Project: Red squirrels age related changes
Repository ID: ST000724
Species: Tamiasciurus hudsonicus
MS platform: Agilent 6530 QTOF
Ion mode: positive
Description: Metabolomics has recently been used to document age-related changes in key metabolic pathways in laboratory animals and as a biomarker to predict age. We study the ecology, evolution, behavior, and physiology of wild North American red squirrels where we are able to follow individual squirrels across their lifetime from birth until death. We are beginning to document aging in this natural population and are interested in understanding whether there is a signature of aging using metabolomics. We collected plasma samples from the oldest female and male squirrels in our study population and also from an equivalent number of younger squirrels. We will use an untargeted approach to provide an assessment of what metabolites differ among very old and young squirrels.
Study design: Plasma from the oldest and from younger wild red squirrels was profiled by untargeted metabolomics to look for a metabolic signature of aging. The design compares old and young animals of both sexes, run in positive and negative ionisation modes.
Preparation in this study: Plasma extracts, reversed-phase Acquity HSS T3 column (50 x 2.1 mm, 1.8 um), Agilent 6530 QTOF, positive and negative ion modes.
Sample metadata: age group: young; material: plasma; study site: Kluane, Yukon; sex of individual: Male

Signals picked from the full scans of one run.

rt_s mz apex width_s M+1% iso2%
1572 619.532 1.5e4 7 44 14
1572 756.591 8.9e3 10 57 -
1572 758.574 6.5e3 41 50 -
1572 657.487 4.6e3 7 45 24
1572 339.290 4.0e3 6 29 -
1572 337.273 3.5e3 6 - -
1572 664.590 1.5e4 6 45 -
1572 329.243 9.7e3 6 47 -
1572 650.574 6.5e3 7 46 -
1572 699.487 5.6e3 5 - -
1572 703.501 4.3e3 4 - -
1572 675.453 3.9e3 7 50 58
1573 569.369 7.4e3 6 38 20
1573 714.454 5.5e3 6 65 -
1573 701.533 4.9e3 2 - -
1573 706.578 4.8e3 6 - -
1574 772.620 1.6e4 7 52 -
1574 770.604 1.2e4 7 48 -
1574 794.603 7.6e3 9 56 -
1574 761.592 3.2e3 28 - -
1574 691.534 3.2e3 7 53 -
1574 799.662 1.6e4 17 54 18
1575 840.649 2.0e4 10 54 18
1575 420.794 4.0e3 9 - -
1575 813.667 3.7e3 7 - -
1576 862.632 1.3e4 7 56 -
1576 384.764 3.5e3 6 - -
1576 834.631 3.2e3 6 - -
1576 752.559 1.1e4 7 51 -
1576 653.484 4.3e3 6 44 -
1578 832.659 7.7e3 6 54 -
1578 701.553 5.5e3 9 55 -
1578 98.962 3.4e3 186 - -
1579 155.003 3.6e3 161 - -
1580 142.990 5.6e3 186 - -
1580 744.591 4.1e3 7 51 28
1580 159.983 6.4e3 185 - -
1580 176.953 5.3e3 183 - -
1580 853.724 4.8e3 23 - -
1580 205.988 3.5e3 185 - -
1580 819.692 3.2e3 6 - -
1580 214.987 3.1e3 114 - -
1581 637.502 8.2e3 4 - -
1581 879.741 6.8e3 23 - -
1581 931.723 4.7e3 17 54 -
1581 665.531 3.7e3 5 - -
1581 638.493 3.4e3 4 44 -
1581 907.762 4.1e3 15 - -
1582 928.748 1.5e4 19 - -
1582 369.353 1.5e4 13 - -
1582 140.995 1.3e4 186 - -
1582 905.756 9.8e3 27 - -
1582 173.962 8.1e3 186 - -
1582 893.736 7.2e3 21 79 -
1582 892.738 6.3e3 13 - -
1582 627.537 3.5e3 36 51 -
1582 854.723 3.0e3 14 - -
1583 99.969 1.5e4 186 - -
1583 669.560 9.1e3 11 53 -
1583 877.727 7.0e3 19 67 -
1583 922.781 5.4e3 13 74 -
1583 903.740 5.2e3 16 - -
1583 880.744 3.9e3 22 81 -
1583 690.611 3.8e3 11 - -
1583 370.356 4.5e3 14 - -
1583 689.571 3.8e3 10 - -
1583 895.752 3.1e3 10 - -
1584 929.755 1.2e4 15 - -
1584 917.733 3.3e3 9 - -
1584 827.705 3.1e3 9 - -
1585 629.514 8.7e3 6 43 14
1585 138.972 4.2e3 162 - -
1585 186.982 1.6e4 186 - -
1587 910.549 3.2e3 40 - -
1587 808.589 7.0e3 23 - -
1588 862.629 8.0e3 9 59 -
1588 605.316 6.5e3 9 - -
1588 406.796 5.3e3 7 49 -
1588 413.311 1.2e4 7 56 -
1588 867.615 3.7e3 6 - -
1588 847.643 3.1e3 8 - -
1589 868.604 3.2e3 8 - -
1589 754.574 1.8e4 6 45 -
1589 882.592 7.8e3 8 64 31
1589 606.319 3.2e3 8 - -
1590 846.637 5.0e3 8 - -
1590 804.591 3.1e3 10 68 -
1590 591.497 9.3e3 7 43 10
1590 909.550 5.0e3 44 - -
1590 864.632 3.3e3 13 - -
1591 385.773 4.9e3 7 55 -
1591 782.588 6.1e3 9 - -
1592 910.568 3.0e3 8 - -
1593 995.657 1.8e4 6 66 25
1593 145.955 1.8e4 186 10 -
1594 642.572 5.1e3 4 - -
1594 619.294 3.3e3 16 - -
1594 780.571 3.6e3 13 65 -
1596 619.297 3.0e3 11 - -
1596 811.620 3.4e3 8 - -
1596 832.632 3.1e3 10 66 -
1596 414.792 3.0e3 6 - -
1597 426.319 1.6e4 8 58 -
1597 874.630 3.8e3 7 - -
1597 909.592 7.6e3 5 50 23
1598 908.609 8.3e3 8 - -
1598 853.681 3.1e3 4 - -
1598 435.306 4.8e3 7 59 -
1599 618.578 4.4e3 5 51 -
1599 605.475 3.1e3 5 46 -
1600 913.680 3.8e3 8 - -
1600 852.675 5.5e3 7 - -
1601 133.931 4.9e3 218 - -
1601 888.640 3.2e3 12 - -
1601 667.530 1.9e4 11 - -
1601 669.555 7.4e3 12 - -
1601 756.591 4.0e3 7 58 -
1601 853.716 3.7e3 11 - -
1601 290.926 3.0e3 51 - -
1602 850.635 9.4e3 8 51 -
1602 893.737 5.6e3 24 - -
1603 909.550 4.7e3 69 - -
1603 828.655 1.7e4 8 52 20
1603 669.570 7.4e3 5 - -
1603 820.664 4.8e3 9 60 -
1605 877.727 5.7e3 56 63 -
1605 182.970 6.7e3 100 - -
1605 913.694 4.3e3 15 - -
1605 627.550 3.6e3 7 - -
1606 626.573 4.3e3 7 - -
1606 690.457 3.1e3 6 - -
1606 675.473 3.1e3 7 - -
1607 612.559 1.7e4 6 44 15
1607 317.242 5.1e3 6 50 -
1608 774.616 4.2e3 9 60 -
1609 838.634 1.4e4 12 57 -
1609 608.599 5.9e3 8 45 15
1609 824.656 4.6e3 10 62 -
1609 590.587 3.8e3 8 46 -
1610 427.802 4.4e3 13 - -
1610 655.531 3.6e3 7 45 -
1611 630.581 1.6e4 8 46 13
1611 995.659 3.4e3 7 61 30
1611 782.595 3.9e3 7 - -
1611 854.680 3.6e3 7 61 -
1612 924.796 3.4e3 28 - -
1613 919.739 2.0e4 26 68 -
1613 101.965 6.0e3 186 - -
1613 910.554 3.0e3 43 - -
1614 902.733 1.3e4 40 - -
1614 663.591 3.1e3 4 - -
1614 669.554 1.1e4 13 - -
1614 666.635 8.1e3 8 - -
1614 896.764 3.7e3 29 - -
1614 904.746 3.6e3 14 - -
1615 688.623 1.7e4 6 49 33
1615 894.751 6.6e3 35 56 -
1615 135.926 3.5e3 162 - -
1616 921.748 5.2e3 28 - -
1616 670.565 4.0e3 22 - -
1616 800.656 8.1e3 9 60 25
1616 822.643 3.4e3 7 - -
1616 908.749 3.3e3 9 - -
1617 930.773 6.7e3 135 - -
1617 931.742 3.7e3 16 - -
1617 780.581 3.1e3 9 53 -
1618 758.596 7.6e3 11 56 -
1619 697.588 6.0e3 15 40 17
1619 891.737 3.0e3 29 - -
1619 839.687 4.3e3 8 - -
1620 881.752 4.0e3 26 54 36
1620 393.299 3.1e3 38 - -
1622 601.342 3.8e3 7 41 26
1624 789.679 7.3e3 6 56 22
1624 627.540 4.6e3 25 49 -
1624 763.182 3.4e3 8 68 62
1625 758.223 3.3e3 6 59 58
1625 784.587 3.0e3 7 67 -
1625 339.290 1.6e4 6 24 -
1625 330.250 1.2e4 8 46 -
1625 652.588 7.3e3 9 50 24
1625 621.546 7.2e3 6 45 13
1625 701.489 7.2e3 7 61 56
1625 842.665 6.9e3 8 - -
1625 705.501 5.4e3 7 62 -
1626 716.472 6.4e3 7 55 -
1626 694.554 4.3e3 5 - -
1626 677.468 4.1e3 8 - -
1626 666.606 2.0e4 10 - -
1626 711.528 3.7e3 7 55 -
1627 659.505 4.4e3 10 - -
1628 693.544 9.3e3 9 49 -
1628 812.562 3.5e3 14 - -
1629 809.578 4.6e3 8 - -
1630 810.593 4.1e3 10 - -
1630 897.703 3.8e3 8 - -
1631 420.319 7.3e3 7 53 -
1631 815.696 4.5e3 9 - -
1631 896.615 3.1e3 3 - -
1631 881.725 3.7e3 5 - -
